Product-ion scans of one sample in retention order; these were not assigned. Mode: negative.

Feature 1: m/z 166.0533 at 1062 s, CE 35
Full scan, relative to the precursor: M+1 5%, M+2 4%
79.9560 34
80.9638 3
122.0315 1
166.0532 100

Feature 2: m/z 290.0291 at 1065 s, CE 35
55.8731 6
57.1821 6
58.8753 6
62.5619 6
72.2814 6
84.0936 7
91.2443 14
140.2880 7
166.0533 100
166.3372 8

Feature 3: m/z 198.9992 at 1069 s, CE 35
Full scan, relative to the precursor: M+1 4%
58.9925 21
68.9943 25
78.9576 3
128.9956 100
146.9864 14
154.9589 11

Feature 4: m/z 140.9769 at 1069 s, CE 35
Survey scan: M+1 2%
56.9943 8
60.9917 4
74.9924 100
97.0639 3
105.8832 3
122.9656 4

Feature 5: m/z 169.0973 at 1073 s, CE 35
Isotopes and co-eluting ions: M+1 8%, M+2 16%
94.9917 17
125.0954 11
169.0973 100

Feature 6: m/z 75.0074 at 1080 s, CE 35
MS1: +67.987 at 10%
51.0930 2
52.6560 2
53.9649 2
55.0626 2
65.2902 2
72.9914 4
75.0073 100

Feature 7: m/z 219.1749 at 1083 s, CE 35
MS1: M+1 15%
219.0912 1
219.1398 1
219.1748 100
219.2200 1
219.2466 1
219.2711 1

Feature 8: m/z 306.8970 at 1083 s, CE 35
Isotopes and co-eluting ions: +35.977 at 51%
66.0437 26
94.9915 34
156.9418 100
167.0555 42
199.8186 35
222.9146 65
231.2587 31
240.9503 33

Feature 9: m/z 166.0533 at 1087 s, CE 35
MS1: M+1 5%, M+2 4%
79.9560 34
80.9638 3
166.0531 100

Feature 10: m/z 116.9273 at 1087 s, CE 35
56.9709 2
59.0126 2
60.9918 100
72.9684 39
73.0281 19
74.9923 6
90.9700 8
99.9243 16
116.9272 80

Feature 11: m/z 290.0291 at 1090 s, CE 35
51.5590 5
66.5379 6
70.4892 6
79.2434 6
88.3987 8
90.3110 7
91.2432 6
102.7093 6
150.3241 9
166.0529 100
176.2730 7
228.4451 8
250.9868 8

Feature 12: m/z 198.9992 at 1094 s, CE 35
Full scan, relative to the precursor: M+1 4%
58.9925 21
68.9944 24
90.9699 3
128.9956 100
130.9914 3
146.9865 15
154.9586 14
180.9553 2

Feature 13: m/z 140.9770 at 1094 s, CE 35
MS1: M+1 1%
56.9944 4
60.9918 3
74.9924 100
122.9666 4

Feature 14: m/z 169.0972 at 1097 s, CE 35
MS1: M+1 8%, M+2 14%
94.9915 19
125.0959 17
169.0971 100

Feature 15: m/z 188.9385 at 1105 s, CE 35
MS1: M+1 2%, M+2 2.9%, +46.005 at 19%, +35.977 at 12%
56.9945 69
59.9840 11
99.0413 3
114.9638 11
148.9609 13
162.9592 7
188.9385 100

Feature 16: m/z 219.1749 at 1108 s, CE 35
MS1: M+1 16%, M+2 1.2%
219.0827 1
219.1173 1
219.1403 1
219.1749 100
219.2194 1
219.2556 1

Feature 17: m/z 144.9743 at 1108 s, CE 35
55.0701 3
56.9945 100
60.9918 15
75.0712 3
83.0488 9
83.8807 4
99.0417 5
100.9843 17
101.0594 12

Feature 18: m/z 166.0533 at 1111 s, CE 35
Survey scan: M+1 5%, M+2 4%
79.9560 33
80.9639 3
166.0533 100

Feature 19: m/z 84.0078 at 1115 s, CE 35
53.5052 76
53.5854 87
62.1294 92
65.5965 100
67.5186 90
67.9479 86
77.6146 80
77.9761 77
78.7411 85
81.7146 100

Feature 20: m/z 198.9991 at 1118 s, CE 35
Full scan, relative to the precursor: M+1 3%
58.9926 19
68.9944 25
78.9579 2
90.9703 4
128.9956 100
146.9866 14
154.9589 15

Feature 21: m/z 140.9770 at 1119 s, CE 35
56.9944 6
60.9917 3
74.9925 100
122.9670 3

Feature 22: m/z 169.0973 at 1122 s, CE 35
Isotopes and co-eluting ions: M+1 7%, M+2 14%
68.0235 6
71.0124 9
94.9917 22
125.0961 14
151.0633 6
169.0972 100

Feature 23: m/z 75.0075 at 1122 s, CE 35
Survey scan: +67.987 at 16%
56.0932 2
56.1316 2
58.2046 2
65.2445 3
66.0378 2
69.4440 2
72.9917 5
75.0074 100

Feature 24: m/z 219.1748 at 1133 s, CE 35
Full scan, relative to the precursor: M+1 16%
219.0789 1
219.1749 100
219.2208 1
219.2591 1

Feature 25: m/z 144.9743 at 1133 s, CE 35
55.0631 3
56.9945 100
60.9918 13
83.0488 11
99.0803 5
100.9844 15
101.0598 8
109.0348 3
117.8647 3

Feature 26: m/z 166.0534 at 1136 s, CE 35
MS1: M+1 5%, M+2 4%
79.9560 34
80.9638 3
122.0313 1
166.0532 100

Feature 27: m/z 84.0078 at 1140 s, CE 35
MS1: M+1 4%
64.7354 100
65.4768 95
66.0507 100
80.0126 97

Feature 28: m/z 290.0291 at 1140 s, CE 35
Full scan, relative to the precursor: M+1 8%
50.4748 6
52.4457 6
60.9806 7
65.2502 6
84.2559 7
97.9752 7
118.7908 7
166.0530 100
166.3978 9

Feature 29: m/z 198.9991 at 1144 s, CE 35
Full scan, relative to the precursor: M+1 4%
58.9925 21
68.9944 28
78.9576 6
90.9700 4
128.9956 100
130.9914 3
146.9862 16
154.9588 16

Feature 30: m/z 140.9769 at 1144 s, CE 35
56.9945 4
60.9916 3
74.9925 100

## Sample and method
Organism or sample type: Mus musculus
Instrument: Thermo Q Exactive Orbitrap
Health: diabetic pregnancy (hyperglycemic)
Treatment: 13C-glucose infusion of dam for 3 hours
Genotype: Akita diabetic dam
Material: fetal heart
Time: embryonic day 15
Sample: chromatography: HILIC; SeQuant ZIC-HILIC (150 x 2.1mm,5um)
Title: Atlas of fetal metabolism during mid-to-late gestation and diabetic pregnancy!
